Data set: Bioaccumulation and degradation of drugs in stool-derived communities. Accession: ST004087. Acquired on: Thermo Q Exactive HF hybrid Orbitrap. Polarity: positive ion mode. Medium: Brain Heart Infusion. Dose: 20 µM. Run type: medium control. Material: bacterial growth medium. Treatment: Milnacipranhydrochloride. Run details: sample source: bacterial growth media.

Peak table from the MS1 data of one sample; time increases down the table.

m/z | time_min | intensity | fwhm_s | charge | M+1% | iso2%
391.219 | 2.70 | 5.1e5 | 4 | - | - | -
338.146 | 2.70 | 5.1e5 | 1 | - | - | -
369.176 | 2.70 | 4.9e5 | 4 | - | - | -
337.200 | 2.70 | 4.7e5 | 3 | - | - | -
126.055 | 2.70 | 4.3e5 | 13 | - | - | -
614.840 | 2.70 | 4.1e5 | 2 | - | - | -
148.061 | 2.70 | 3.8e5 | 2 | - | - | -
315.166 | 2.70 | 4.5e6 | 2 | 1 | 16 | -
755.394 | 2.70 | 4.0e6 | 2 | 1 | 37 | -
214.119 | 2.70 | 2.0e6 | 2 | - | - | -
362.192 | 2.70 | 1.8e6 | 4 | - | - | -
278.117 | 2.70 | 1.5e6 | 2 | - | - | -
646.341 | 2.70 | 1.2e6 | 2 | - | - | -
121.063 | 2.70 | 1.1e6 | 2 | - | - | -
244.165 | 2.70 | 8.7e5 | 2 | - | - | -
418.229 | 2.70 | 8.1e5 | 3 | - | - | -
572.308 | 2.70 | 7.4e5 | 3 | - | - | -
419.243 | 2.70 | 7.1e5 | 3 | - | - | -
385.208 | 2.70 | 7.1e5 | 4 | - | - | -
671.351 | 2.70 | 6.6e5 | 2 | - | - | -
404.214 | 2.70 | 6.5e5 | 3 | - | - | -
336.179 | 2.70 | 6.0e5 | 2 | - | - | -
432.246 | 2.70 | 5.9e5 | 4 | - | - | -
892.946 | 2.70 | 5.7e5 | 2 | - | - | -
206.102 | 2.70 | 5.5e5 | 2 | - | - | -
125.071 | 2.70 | 5.4e5 | 16 | - | - | -
337.149 | 2.70 | 4.8e5 | 2 | - | - | -
563.303 | 2.70 | 4.5e5 | 4 | - | - | -
251.114 | 2.70 | 4.3e5 | 2 | - | - | -
503.282 | 2.70 | 4.0e5 | 2 | - | - | -
399.224 | 2.70 | 4.0e5 | 2 | - | - | -
330.166 | 2.70 | 3.9e5 | 3 | - | - | -
478.251 | 2.70 | 3.8e5 | 2 | - | - | -
448.240 | 2.70 | 3.7e5 | 4 | - | - | -
319.150 | 2.70 | 3.7e5 | 2 | - | - | -
504.266 | 2.70 | 3.5e5 | 4 | - | - | -
466.228 | 2.71 | 3.8e6 | 3 | 1 | 22 | -
456.318 | 2.71 | 2.2e6 | 4 | 1 | 27 | -
333.177 | 2.71 | 1.7e6 | 5 | - | - | -
311.124 | 2.71 | 1.7e6 | 2 | - | - | -
288.156 | 2.71 | 1.1e6 | 3 | - | - | -
373.256 | 2.71 | 9.8e5 | 2 | - | - | -
419.214 | 2.71 | 9.4e5 | 4 | - | - | -
665.314 | 2.71 | 9.4e5 | 2 | - | - | -
377.203 | 2.71 | 8.7e5 | 5 | - | - | -
506.235 | 2.71 | 8.6e5 | 3 | - | - | -
879.457 | 2.71 | 8.1e5 | 2 | - | - | -
529.298 | 2.71 | 7.2e5 | 4 | - | - | -
344.134 | 2.71 | 5.3e5 | 5 | - | - | -
606.297 | 2.71 | 5.2e5 | 2 | - | - | -
451.265 | 2.71 | 4.8e5 | 6 | - | - | -
98.060 | 2.71 | 4.1e5 | 5 | - | - | -
577.335 | 2.71 | 4.0e5 | 2 | 2 | 106 | -
61.782 | 2.71 | 3.8e5 | 5 | - | - | -
384.176 | 2.71 | 3.7e5 | 2 | - | - | -
259.141 | 2.71 | 3.5e5 | 2 | - | - | -
348.177 | 2.72 | 3.5e6 | 4 | 1 | 19 | -
184.072 | 2.72 | 3.0e6 | 2 | - | - | -
422.213 | 2.72 | 1.5e6 | 3 | 1 | 19 | -
337.161 | 2.72 | 1.3e6 | 3 | - | - | -
381.187 | 2.72 | 1.3e6 | 4 | - | - | -
368.230 | 2.72 | 1.1e6 | 2 | - | - | -
545.236 | 2.72 | 1.1e6 | 2 | 1 | 35 | -
513.339 | 2.72 | 1.0e6 | 2 | - | - | -
297.108 | 2.72 | 8.8e5 | 2 | - | - | -
296.124 | 2.72 | 7.6e5 | 2 | - | - | -
421.256 | 2.72 | 7.1e5 | 3 | - | - | -
413.203 | 2.72 | 6.7e5 | 2 | - | - | -
272.124 | 2.72 | 5.6e5 | 2 | - | - | -
143.082 | 2.72 | 5.4e5 | 2 | - | - | -
260.124 | 2.72 | 5.2e5 | 3 | - | - | -
775.397 | 2.72 | 4.1e5 | 2 | - | - | -
393.179 | 2.72 | 4.1e5 | 2 | - | - | -
513.304 | 2.72 | 3.7e5 | 2 | - | - | -
304.150 | 2.72 | 3.8e6 | 4 | 1 | 14 | -
244.647 | 2.72 | 2.3e6 | 2 | 2 | 42 | -
571.309 | 2.72 | 2.2e6 | 2 | - | - | -
301.151 | 2.72 | 2.0e6 | 3 | - | - | -
662.326 | 2.72 | 1.9e6 | 2 | 1 | 40 | -
95.061 | 2.72 | 1.7e6 | 3 | - | - | -
134.081 | 2.72 | 1.5e6 | 2 | - | - | -
458.225 | 2.72 | 1.4e6 | 3 | - | - | -
359.193 | 2.72 | 1.2e6 | 3 | - | - | -
868.405 | 2.72 | 1.1e6 | 2 | 1 | 49 | -
472.240 | 2.72 | 8.4e5 | 6 | - | - | -
152.057 | 2.72 | 6.9e5 | 2 | - | - | -
409.219 | 2.72 | 6.3e5 | 2 | - | - | -
835.417 | 2.72 | 5.8e5 | 2 | - | - | -
609.227 | 2.72 | 5.8e5 | 2 | - | - | -
490.251 | 2.72 | 4.2e5 | 6 | - | - | -
278.124 | 2.72 | 3.9e5 | 4 | - | - | -
382.161 | 2.72 | 3.8e5 | 4 | - | - | -
430.230 | 2.73 | 4.2e6 | 3 | 1 | 20 | -
390.187 | 2.73 | 3.5e6 | 2 | 1 | 17 | -
528.266 | 2.73 | 2.1e6 | 3 | 1 | 29 | -
488.288 | 2.73 | 1.8e6 | 3 | 1 | 27 | -
450.256 | 2.73 | 1.6e6 | 3 | - | - | -
162.076 | 2.73 | 1.4e6 | 3 | - | - | -
284.197 | 2.73 | 1.1e6 | 2 | - | - | -
158.118 | 2.73 | 7.7e5 | 13 | - | - | -
471.256 | 2.73 | 7.4e5 | 4 | - | - | -
193.132 | 2.73 | 7.3e5 | 4 | - | - | -
282.181 | 2.73 | 7.1e5 | 3 | - | - | -
387.151 | 2.73 | 6.9e5 | 2 | - | - | -
406.182 | 2.73 | 5.7e5 | 2 | - | - | -
423.260 | 2.73 | 5.6e5 | 3 | - | - | -
472.204 | 2.73 | 4.7e5 | 3 | - | - | -
357.177 | 2.74 | 3.8e6 | 2 | 1 | 15 | -
91.552 | 2.74 | 2.6e6 | 2 | - | - | -
110.071 | 2.74 | 2.3e6 | 3 | - | - | -
91.554 | 2.74 | 1.7e6 | 2 | - | - | -
212.176 | 2.74 | 1.6e6 | 2 | - | - | -
251.150 | 2.74 | 1.5e6 | 2 | - | - | -
416.287 | 2.74 | 1.3e6 | 6 | 1 | 26 | -
559.327 | 2.74 | 1.2e6 | 3 | - | - | -
516.267 | 2.74 | 1.1e6 | 2 | - | - | -
393.250 | 2.74 | 8.9e5 | 3 | - | - | -
176.111 | 2.74 | 8.7e5 | 2 | - | - | -
430.302 | 2.74 | 8.0e5 | 7 | - | - | -
338.135 | 2.74 | 7.7e5 | 2 | - | - | -
386.203 | 2.74 | 7.2e5 | 3 | - | - | -
223.155 | 2.74 | 6.7e5 | 2 | - | - | -
288.167 | 2.74 | 5.9e5 | 3 | - | - | -
269.124 | 2.74 | 5.3e5 | 4 | - | - | -
234.124 | 2.74 | 4.8e5 | 2 | - | - | -
377.222 | 2.74 | 4.7e5 | 2 | - | - | -
91.803 | 2.74 | 4.3e5 | 2 | - | - | -
424.193 | 2.74 | 3.9e5 | 2 | - | - | -
793.414 | 2.74 | 3.6e5 | 2 | - | - | -
310.140 | 2.75 | 3.4e6 | 2 | - | - | -
595.320 | 2.75 | 2.1e6 | 2 | 1 | 32 | -
157.097 | 2.75 | 1.9e6 | 2 | - | - | -
431.214 | 2.75 | 1.8e6 | 8 | - | - | -
129.102 | 2.75 | 1.4e6 | 2 | - | - | -
478.230 | 2.75 | 1.4e6 | 2 | 1 | 31 | -
316.150 | 2.75 | 1.2e6 | 3 | - | - | -
275.135 | 2.75 | 1.2e6 | 2 | - | - | -
64.702 | 2.75 | 1.0e6 | 2 | - | - | -
375.239 | 2.75 | 1.0e6 | 2 | - | - | -
474.329 | 2.75 | 9.1e5 | 3 | - | - | -
218.114 | 2.75 | 8.9e5 | 4 | - | - | -
322.143 | 2.75 | 7.8e5 | 2 | - | - | -
284.122 | 2.75 | 7.4e5 | 2 | - | - | -
515.283 | 2.75 | 7.2e5 | 6 | - | - | -
295.249 | 2.75 | 7.0e5 | 2 | - | - | -
279.145 | 2.75 | 6.5e5 | 3 | - | - | -
654.862 | 2.75 | 6.4e5 | 2 | 2 | 54 | -
227.139 | 2.75 | 5.8e5 | 3 | - | - | -
224.113 | 2.75 | 5.7e5 | 4 | - | - | -
476.263 | 2.75 | 5.6e5 | 3 | - | - | -
64.703 | 2.75 | 5.4e5 | 2 | - | - | -
145.579 | 2.75 | 5.0e5 | 2 | - | - | -
638.424 | 2.75 | 4.8e5 | 4 | - | - | -
393.225 | 2.75 | 4.0e5 | 3 | - | - | -
359.265 | 2.75 | 4.5e6 | 4 | - | - | -
437.251 | 2.75 | 3.2e6 | 5 | - | - | -
573.314 | 2.75 | 2.6e6 | 3 | 1 | 26 | -
231.111 | 2.75 | 2.2e6 | 2 | - | - | -
357.250 | 2.75 | 1.7e6 | 5 | - | - | -
543.277 | 2.75 | 1.4e6 | 3 | 1 | 30 | -
459.220 | 2.75 | 1.4e6 | 2 | - | - | -
659.336 | 2.75 | 1.3e6 | 2 | - | - | -
263.114 | 2.75 | 1.3e6 | 3 | - | - | -
361.208 | 2.75 | 1.1e6 | 10 | - | - | -
562.272 | 2.75 | 8.8e5 | 3 | - | - | -
274.152 | 2.75 | 5.2e5 | 6 | - | - | -
458.309 | 2.75 | 5.0e5 | 9 | - | - | -
326.134 | 2.75 | 4.6e5 | 4 | - | - | -
674.299 | 2.75 | 4.6e5 | 2 | - | - | -
182.985 | 2.75 | 4.4e5 | 11 | - | - | -
661.286 | 2.75 | 4.3e5 | 2 | - | - | -
302.145 | 2.75 | 3.9e5 | 4 | - | - | -
334.161 | 2.76 | 4.0e6 | 4 | 1 | 13 | -
374.689 | 2.76 | 3.8e6 | 2 | - | - | -
336.228 | 2.76 | 3.5e6 | 2 | 1 | 15 | -
142.098 | 2.76 | 3.4e6 | 2 | - | - | -
375.188 | 2.76 | 3.0e6 | 5 | - | - | -
360.150 | 2.76 | 2.9e6 | 2 | - | - | -
345.250 | 2.76 | 2.7e6 | 2 | - | - | -
687.333 | 2.76 | 2.0e6 | 2 | 2 | 60 | -
557.366 | 2.76 | 1.5e6 | 4 | 1 | 37 | -
179.128 | 2.76 | 1.1e6 | 4 | - | - | -
385.256 | 2.76 | 7.5e5 | 7 | - | - | -
254.648 | 2.76 | 7.0e5 | 2 | - | - | -
265.130 | 2.76 | 5.8e5 | 2 | - | - | -
248.113 | 2.76 | 4.0e5 | 4 | - | - | -
319.715 | 2.76 | 3.9e5 | 3 | - | - | -
272.135 | 2.77 | 4.5e6 | 2 | - | - | -
465.165 | 2.77 | 4.4e6 | 2 | 1 | 23 | -
368.230 | 2.77 | 2.5e6 | 2 | 1 | 20 | -
422.249 | 2.77 | 1.8e6 | 3 | - | - | -
233.150 | 2.77 | 1.8e6 | 2 | - | - | -
653.362 | 2.77 | 1.4e6 | 2 | - | - | -
446.225 | 2.77 | 1.2e6 | 3 | - | - | -
188.035 | 2.77 | 1.2e6 | 2 | - | - | -
287.117 | 2.77 | 1.1e6 | 2 | - | - | -
304.161 | 2.77 | 1.0e6 | 2 | - | - | -
170.165 | 2.77 | 8.3e5 | 2 | - | - | -
74.024 | 2.77 | 6.8e5 | 2 | - | - | -
718.362 | 2.77 | 6.6e5 | 2 | - | - | -
